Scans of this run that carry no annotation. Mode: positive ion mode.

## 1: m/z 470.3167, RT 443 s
79.052 (4), 89.039 (3), 89.061 (10), 95.050 (3), 95.086 (3), 97.098 (3), 109.099 (2), 111.082 (2), 117.091 (2), 135.117 (4), 177.116 (2), 188.092 (3), 210.120 (6), 239.197 (3), 239.233 (9), 240.239 (3), 243.770 (3), 251.136 (3), 255.229 (3), 264.169 (3), 283.262 (100), 284.269 (14), 285.267 (5), 291.212 (2), 351.199 (3), 352.214 (3), 397.259 (3), 398.245 (2), 413.246 (2), 415.229 (3), 445.769 (4), 467.277 (2), 467.358 (2), 468.269 (2), 468.490 (2)

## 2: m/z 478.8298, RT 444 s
87.046 (2), 89.060 (8), 95.089 (2), 109.099 (3), 123.114 (2), 133.086 (4), 177.115 (3), 178.117 (3), 188.101 (6), 239.238 (6), 240.246 (4), 281.909 (3), 283.264 (100), 284.267 (27), 295.226 (2), 342.194 (2), 344.140 (2), 371.319 (3), 466.566 (2), 470.315 (6), 470.816 (2), 476.341 (2)

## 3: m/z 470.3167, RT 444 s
87.049 (3), 89.064 (5), 113.134 (3), 123.120 (10), 130.065 (3), 131.084 (3), 133.058 (4), 133.084 (9), 135.080 (3), 137.134 (3), 144.078 (5), 155.083 (4), 166.096 (6), 177.112 (4), 188.103 (3), 221.113 (4), 221.223 (5), 239.235 (8), 258.040 (5), 259.168 (3), 283.263 (100), 284.267 (10), 297.247 (3), 307.215 (3), 324.277 (3), 341.284 (4), 351.772 (3), 352.702 (9), 355.173 (4), 377.305 (4), 397.262 (8), 427.369 (3), 432.384 (3), 451.314 (4), 466.272 (3), 467.321 (5)

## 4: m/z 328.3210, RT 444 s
141.129 (7), 153.003 (7), 165.109 (8), 239.146 (7), 242.113 (6), 267.266 (8), 296.103 (6), 310.306 (14), 311.291 (5), 326.380 (8), 328.325 (100)

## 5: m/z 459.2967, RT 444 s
81.072 (1), 83.084 (1), 85.102 (1), 87.042 (1), 89.061 (12), 90.062 (1), 95.086 (2), 96.901 (2), 111.116 (3), 123.118 (1), 133.088 (10), 177.115 (4), 193.157 (1), 199.127 (1), 213.256 (2), 221.136 (3), 239.239 (4), 281.205 (2), 283.262 (45), 284.262 (6), 285.268 (1), 303.104 (1), 309.190 (2), 311.306 (1), 355.064 (1), 364.218 (1), 369.191 (1), 393.306 (1), 424.740 (1), 433.318 (2), 442.225 (1), 456.784 (2), 457.229 (1), 457.280 (2), 457.344 (2), 459.294 (100)

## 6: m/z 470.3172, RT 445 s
89.061 (8), 97.102 (16), 115.052 (10), 130.066 (10), 141.088 (8), 144.082 (9), 149.030 (9), 160.914 (8), 166.085 (13), 187.160 (7), 188.072 (14), 199.181 (10), 205.092 (9), 233.988 (11), 248.112 (9), 261.219 (16), 269.833 (9), 281.248 (9), 282.900 (9), 283.266 (100), 284.269 (19), 303.146 (10), 313.267 (7), 314.185 (7), 327.187 (8), 351.209 (8), 398.255 (9), 410.181 (9), 421.235 (8), 422.381 (13), 424.947 (7), 434.817 (10), 441.281 (8), 467.197 (7), 468.276 (10), 470.317 (36)

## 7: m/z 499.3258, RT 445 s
88.050 (1), 123.120 (1), 133.088 (3), 143.110 (2), 145.100 (1), 171.139 (2), 175.095 (1), 177.109 (2), 191.882 (1), 199.171 (2), 203.125 (1), 217.080 (1), 232.129 (2), 241.246 (1), 262.258 (1), 283.268 (12), 284.261 (3), 284.954 (2), 293.251 (1), 318.246 (1), 330.223 (1), 351.749 (1), 355.290 (1), 366.250 (1), 377.380 (1), 408.246 (1), 424.779 (2), 436.112 (1), 465.271 (1), 492.824 (1), 496.302 (2), 496.814 (1), 497.331 (2), 499.325 (100)

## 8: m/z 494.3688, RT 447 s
98.988 (5), 109.102 (8), 133.092 (11), 168.065 (5), 171.139 (6), 177.112 (6), 178.902 (4), 201.163 (5), 215.101 (6), 244.208 (6), 255.189 (9), 255.233 (100), 256.234 (9), 257.226 (6), 257.799 (4), 283.175 (5), 283.261 (11), 284.266 (6), 307.110 (8), 309.278 (5), 330.328 (6), 330.741 (6), 333.146 (4), 388.309 (4), 440.267 (7), 449.342 (4), 452.691 (4), 476.124 (5), 492.115 (5), 494.370 (7)

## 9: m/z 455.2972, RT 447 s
95.081 (3), 98.985 (3), 99.079 (3), 102.070 (2), 120.080 (3), 131.087 (2), 149.138 (2), 163.149 (4), 166.090 (6), 171.142 (3), 191.183 (5), 205.076 (2), 216.079 (3), 220.178 (2), 227.095 (2), 239.247 (4), 255.228 (3), 257.235 (3), 278.250 (2), 283.261 (10), 408.301 (2), 413.802 (2), 418.293 (2), 437.767 (2), 439.216 (2), 439.302 (2), 451.762 (4), 452.803 (2), 453.305 (5), 455.298 (100)

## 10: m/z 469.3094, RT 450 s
87.045 (48), 133.087 (100), 170.057 (74), 177.112 (60), 188.069 (84), 203.182 (82), 205.099 (40), 219.123 (38), 239.156 (42), 254.814 (48), 265.247 (40), 268.206 (40), 289.165 (40), 300.068 (44), 303.837 (38), 309.284 (38), 313.303 (44), 369.037 (34), 379.322 (60), 382.335 (78), 421.343 (42), 440.845 (32), 444.199 (32), 444.705 (48), 449.356 (70), 450.794 (66), 458.866 (70), 466.334 (36), 467.320 (84), 467.357 (54)

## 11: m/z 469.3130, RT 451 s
81.071 (1), 89.062 (2), 95.084 (1), 117.057 (2), 122.102 (1), 131.068 (1), 133.086 (1), 137.135 (2), 158.084 (2), 164.149 (1), 165.162 (1), 171.102 (2), 178.111 (1), 205.096 (1), 232.160 (1), 239.144 (1), 266.125 (1), 306.220 (1), 309.174 (2), 309.280 (3), 310.269 (1), 315.709 (1), 326.289 (2), 407.246 (1), 425.378 (1), 467.304 (2), 467.370 (1), 467.544 (1), 469.313 (100)

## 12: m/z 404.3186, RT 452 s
95.084 (3), 98.982 (4), 103.038 (3), 109.104 (6), 120.081 (47), 165.166 (4), 166.087 (100), 167.092 (3), 195.096 (3), 205.115 (3), 206.051 (5), 211.205 (6), 239.231 (3), 268.014 (3), 283.263 (47), 284.267 (21), 284.327 (2), 285.265 (3), 287.250 (5), 309.279 (3), 366.281 (3), 386.276 (4), 402.281 (3)

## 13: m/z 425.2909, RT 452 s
85.031 (9), 137.131 (8), 147.111 (8), 165.091 (5), 183.041 (7), 215.183 (8), 223.112 (6), 283.266 (9), 381.011 (9), 407.302 (7), 425.291 (100)

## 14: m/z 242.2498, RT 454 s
83.085 (11), 84.084 (18), 85.103 (18), 97.104 (11), 111.044 (9), 135.087 (7), 160.906 (9), 168.176 (9), 196.200 (7), 215.132 (12), 242.249 (100)

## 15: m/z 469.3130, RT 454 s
87.043 (3), 102.068 (3), 126.056 (2), 133.087 (4), 187.013 (2), 190.898 (2), 199.176 (2), 214.815 (2), 219.115 (4), 228.206 (3), 233.225 (2), 249.251 (2), 256.140 (2), 265.254 (2), 307.236 (4), 316.180 (2), 353.259 (2), 377.178 (2), 406.311 (2), 425.237 (2), 453.301 (2), 454.656 (2), 466.284 (3), 466.786 (3), 467.246 (5), 467.307 (3), 467.376 (6), 467.430 (3), 467.540 (4), 469.314 (100)

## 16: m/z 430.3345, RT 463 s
81.064 (4), 120.082 (89), 133.066 (4), 149.059 (3), 155.099 (7), 163.132 (3), 164.917 (4), 166.086 (100), 167.052 (5), 167.088 (22), 180.185 (3), 198.016 (3), 210.993 (4), 241.191 (4), 246.014 (4), 265.248 (6), 278.183 (4), 283.264 (13), 337.334 (4), 350.948 (4), 353.319 (3), 372.094 (3), 384.331 (3), 385.330 (3), 427.302 (3), 428.319 (12), 430.331 (33)

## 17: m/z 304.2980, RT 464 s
80.049 (3), 81.056 (3), 109.065 (3), 162.906 (3), 203.079 (2), 213.084 (2), 260.065 (4), 277.256 (2), 302.285 (2), 304.302 (100)

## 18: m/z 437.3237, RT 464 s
87.047 (3), 98.983 (18), 99.051 (4), 116.996 (3), 165.986 (3), 195.178 (2), 207.116 (5), 215.005 (2), 227.215 (4), 236.928 (2), 251.189 (3), 295.241 (2), 300.220 (2), 302.286 (3), 354.169 (2), 357.191 (2), 379.215 (2), 421.354 (2), 434.389 (2), 435.177 (2), 437.326 (100)

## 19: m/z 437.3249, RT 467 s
85.103 (3), 89.058 (3), 98.985 (40), 134.102 (3), 154.068 (2), 165.089 (4), 168.956 (4), 209.131 (2), 236.245 (3), 267.167 (2), 299.132 (2), 337.965 (3), 379.179 (3), 397.063 (3), 422.333 (5), 434.992 (2), 435.128 (4), 435.328 (3), 437.322 (100)

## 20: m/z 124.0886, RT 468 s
83.061 (6), 124.086 (100)

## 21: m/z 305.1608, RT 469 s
80.051 (37), 85.101 (28), 120.990 (13), 125.094 (15), 153.139 (13), 202.038 (15), 217.167 (28), 240.921 (24), 243.116 (18), 303.065 (20), 303.114 (13), 303.139 (20), 305.160 (100)

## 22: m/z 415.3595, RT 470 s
99.081 (9), 107.085 (7), 111.116 (7), 119.087 (31), 135.074 (10), 147.044 (5), 151.074 (100), 152.078 (10), 155.093 (8), 176.083 (7), 191.106 (18), 203.851 (7), 226.049 (8), 232.032 (6), 265.051 (5), 273.226 (15), 353.182 (9), 413.291 (17), 413.319 (19)

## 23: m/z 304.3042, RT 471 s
147.086 (3), 167.990 (4), 181.108 (5), 240.882 (3), 304.301 (100)

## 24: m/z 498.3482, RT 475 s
85.102 (3), 87.030 (3), 87.045 (2), 89.062 (11), 98.987 (8), 107.067 (3), 133.086 (34), 134.090 (3), 137.135 (2), 146.092 (5), 177.111 (12), 178.123 (4), 203.002 (2), 231.144 (4), 283.176 (3), 284.090 (2), 284.809 (3), 311.250 (4), 311.295 (100), 312.294 (23), 313.287 (2), 340.713 (4), 350.134 (2), 351.180 (3), 380.282 (2), 382.244 (4), 425.281 (3), 474.057 (3), 481.401 (2), 495.319 (49), 495.396 (3), 495.827 (24), 496.331 (24), 496.395 (4), 496.822 (4), 498.350 (27)

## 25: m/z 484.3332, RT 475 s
83.086 (6), 85.096 (5), 87.043 (4), 89.059 (12), 95.083 (7), 133.085 (7), 134.089 (5), 151.146 (5), 177.113 (19), 185.066 (8), 188.107 (7), 200.913 (8), 210.124 (8), 227.202 (9), 267.267 (11), 285.817 (4), 295.184 (5), 300.215 (7), 311.241 (4), 311.296 (100), 312.300 (34), 313.288 (5), 317.086 (4), 333.092 (5), 333.183 (6), 361.287 (5), 378.226 (5), 481.284 (4), 481.353 (5), 481.526 (3), 482.211 (4), 482.389 (4), 482.435 (4), 482.471 (6)

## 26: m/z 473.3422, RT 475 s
89.065 (12), 95.087 (17), 111.115 (9), 116.965 (5), 119.083 (5), 133.085 (17), 171.138 (21), 177.115 (25), 178.117 (8), 194.990 (9), 199.109 (11), 199.173 (8), 203.138 (9), 209.189 (5), 213.011 (5), 227.199 (25), 228.200 (6), 229.193 (10), 247.162 (10), 267.264 (4), 299.255 (5), 309.281 (7), 311.231 (5), 311.297 (100), 312.298 (16), 327.203 (5), 335.296 (7), 353.166 (6), 363.302 (9), 395.318 (5), 414.011 (7), 433.306 (6), 434.301 (5), 470.350 (4), 471.337 (34)

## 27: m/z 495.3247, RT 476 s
75.044 (1), 87.044 (2), 89.061 (5), 91.068 (1), 113.058 (1), 133.086 (9), 134.095 (1), 171.116 (1), 171.137 (1), 177.113 (3), 196.104 (1), 199.123 (3), 221.138 (2), 227.203 (2), 238.091 (1), 243.151 (1), 265.166 (2), 267.128 (1), 271.317 (1), 311.295 (37), 312.296 (7), 313.300 (2), 414.170 (1), 478.388 (1), 484.845 (1), 492.848 (1), 495.324 (100)

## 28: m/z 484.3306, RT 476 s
81.072 (7), 83.089 (7), 89.059 (13), 133.084 (7), 137.125 (7), 173.150 (4), 183.169 (8), 214.747 (5), 227.202 (5), 231.195 (4), 267.263 (5), 270.113 (5), 311.299 (100), 312.297 (25), 313.300 (4), 351.207 (7), 351.707 (8), 372.254 (6), 417.249 (6), 421.234 (6), 451.378 (5), 469.346 (4), 477.651 (8), 481.234 (7), 481.336 (4), 482.268 (10), 482.420 (5)

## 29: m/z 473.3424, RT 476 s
81.071 (4), 87.043 (3), 89.062 (8), 96.089 (4), 98.984 (3), 115.115 (4), 117.094 (4), 121.020 (4), 133.084 (30), 137.004 (4), 166.163 (3), 171.142 (9), 175.097 (4), 175.153 (7), 177.116 (19), 179.997 (4), 184.184 (5), 221.144 (5), 227.199 (5), 243.154 (4), 267.219 (3), 267.264 (3), 284.827 (4), 300.122 (4), 307.117 (4), 311.295 (100), 312.298 (21), 313.285 (3), 314.941 (3), 329.115 (5), 340.329 (3), 386.036 (4), 470.355 (7), 470.473 (4), 470.803 (4), 471.336 (17)

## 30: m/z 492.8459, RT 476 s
81.071 (3), 89.060 (4), 97.088 (5), 97.102 (3), 117.087 (4), 133.084 (5), 142.086 (4), 149.077 (3), 157.125 (3), 171.138 (10), 177.111 (19), 199.126 (3), 199.168 (5), 209.878 (7), 212.141 (5), 228.198 (3), 267.275 (3), 283.263 (5), 311.256 (7), 311.295 (100), 312.300 (22), 321.234 (6), 326.095 (3), 351.701 (5), 354.211 (4), 414.294 (3), 477.397 (3), 478.377 (4), 484.336 (6), 484.818 (3)

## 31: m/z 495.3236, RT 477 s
81.068 (2), 89.060 (6), 98.983 (1), 99.118 (1), 115.076 (1), 115.115 (1), 133.088 (8), 150.154 (1), 155.101 (2), 157.123 (1), 166.092 (1), 177.112 (4), 184.174 (1), 212.132 (1), 228.200 (1), 311.252 (1), 311.296 (25), 312.301 (8), 313.298 (3), 314.317 (1), 355.326 (2), 399.228 (1), 421.238 (1), 477.387 (1), 484.328 (1), 484.868 (1), 492.356 (2), 493.347 (2), 495.323 (100)

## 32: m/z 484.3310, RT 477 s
84.089 (4), 89.061 (2), 90.064 (4), 93.064 (3), 109.086 (3), 109.106 (4), 115.115 (3), 122.107 (3), 133.092 (3), 135.116 (3), 144.075 (3), 171.137 (3), 177.108 (9), 188.103 (8), 197.130 (4), 221.139 (5), 247.241 (3), 265.176 (8), 267.267 (12), 274.282 (3), 287.940 (4), 311.294 (100), 312.296 (24), 320.181 (3), 333.198 (3), 335.251 (4), 351.191 (5), 369.257 (3), 443.261 (3), 456.194 (3), 457.299 (3), 467.254 (3), 481.265 (3), 481.344 (3), 482.365 (5)

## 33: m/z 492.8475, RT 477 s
83.093 (4), 89.062 (14), 98.990 (5), 99.078 (5), 113.133 (4), 133.087 (5), 145.035 (4), 146.093 (4), 158.115 (4), 175.144 (7), 197.080 (5), 201.113 (4), 203.129 (5), 227.225 (5), 233.079 (4), 240.117 (4), 243.184 (8), 254.151 (5), 267.168 (4), 267.270 (6), 283.204 (5), 284.832 (4), 300.208 (4), 301.152 (5), 311.201 (4), 311.293 (100), 311.661 (6), 312.300 (22), 343.241 (5), 484.327 (6), 485.327 (4), 487.437 (4)

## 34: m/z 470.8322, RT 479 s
81.067 (18), 89.062 (44), 109.100 (18), 131.072 (25), 132.941 (20), 133.088 (18), 175.144 (15), 187.037 (12), 190.124 (15), 190.943 (17), 265.165 (25), 267.267 (19), 289.296 (23), 297.167 (19), 311.290 (100), 312.277 (15), 312.299 (22), 331.001 (13), 335.297 (14), 353.316 (13), 361.178 (13), 409.313 (16), 429.249 (20), 454.453 (14), 463.824 (23), 465.444 (15), 468.195 (11), 468.273 (15), 468.334 (15)

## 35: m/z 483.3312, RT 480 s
89.062 (2), 115.115 (2), 117.091 (2), 133.085 (4), 152.100 (3), 173.152 (5), 176.130 (1), 226.222 (1), 265.179 (1), 311.056 (2), 311.297 (13), 312.315 (2), 313.289 (2), 320.241 (3), 321.228 (2), 333.191 (1), 340.292 (1), 351.706 (2), 359.193 (1), 401.437 (2), 429.287 (1), 431.771 (4), 432.254 (3), 434.270 (1), 441.247 (1), 445.332 (2), 453.771 (2), 468.360 (1), 469.333 (2), 481.140 (1), 481.256 (5), 481.347 (4), 483.329 (100)

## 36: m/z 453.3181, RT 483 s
89.059 (3), 121.010 (4), 123.116 (9), 175.902 (4), 178.942 (4), 202.013 (4), 311.294 (3), 329.687 (5), 379.130 (3), 411.272 (2), 413.952 (4), 424.477 (4), 436.087 (3), 436.387 (5), 451.285 (9), 453.321 (100)

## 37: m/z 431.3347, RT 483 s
85.092 (3), 98.985 (3), 103.040 (3), 120.080 (18), 121.086 (3), 121.104 (3), 131.047 (4), 133.079 (4), 139.075 (4), 166.083 (5), 167.087 (3), 191.079 (2), 194.999 (2), 210.989 (3), 214.985 (3), 221.141 (3), 263.138 (3), 283.231 (2), 283.268 (3), 292.064 (4), 311.230 (3), 311.296 (100), 312.299 (28), 313.298 (7), 370.169 (2), 388.240 (4), 399.321 (2), 408.297 (3), 412.734 (3), 429.293 (7), 429.786 (3)

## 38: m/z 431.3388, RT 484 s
83.086 (7), 85.104 (9), 89.059 (5), 120.080 (17), 155.025 (6), 161.135 (7), 164.981 (6), 165.093 (7), 166.089 (53), 174.000 (12), 186.128 (5), 213.004 (7), 249.085 (7), 283.262 (5), 311.244 (12), 311.296 (100), 312.290 (8), 313.299 (10), 314.293 (4), 317.102 (7), 323.294 (6), 326.209 (5), 369.137 (7), 385.239 (4), 428.319 (5), 428.376 (6), 429.289 (14)

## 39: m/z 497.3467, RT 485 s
112.122 (2), 133.082 (1), 145.055 (3), 163.151 (2), 173.163 (3), 184.952 (1), 199.091 (1), 203.141 (2), 247.223 (2), 257.962 (2), 284.812 (1), 290.825 (1), 303.936 (1), 304.966 (3), 311.294 (4), 312.290 (1), 318.925 (1), 395.357 (2), 428.311 (1), 453.323 (1), 480.505 (2), 492.426 (1), 494.338 (2), 494.564 (2), 495.315 (5), 497.343 (100)

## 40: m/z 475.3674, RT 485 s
103.039 (6), 139.024 (7), 167.066 (8), 215.129 (6), 233.229 (6), 243.008 (8), 309.872 (5), 311.263 (28), 311.295 (100), 312.301 (22), 312.918 (5), 363.170 (8), 403.346 (6), 419.228 (6), 426.738 (9), 472.331 (6), 473.299 (16)

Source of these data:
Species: Homo sapiens
Instrument: maXis impact HD
This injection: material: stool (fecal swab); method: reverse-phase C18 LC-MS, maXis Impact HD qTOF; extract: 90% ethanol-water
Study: American Gut Phase 1 - Metabolomics
Repository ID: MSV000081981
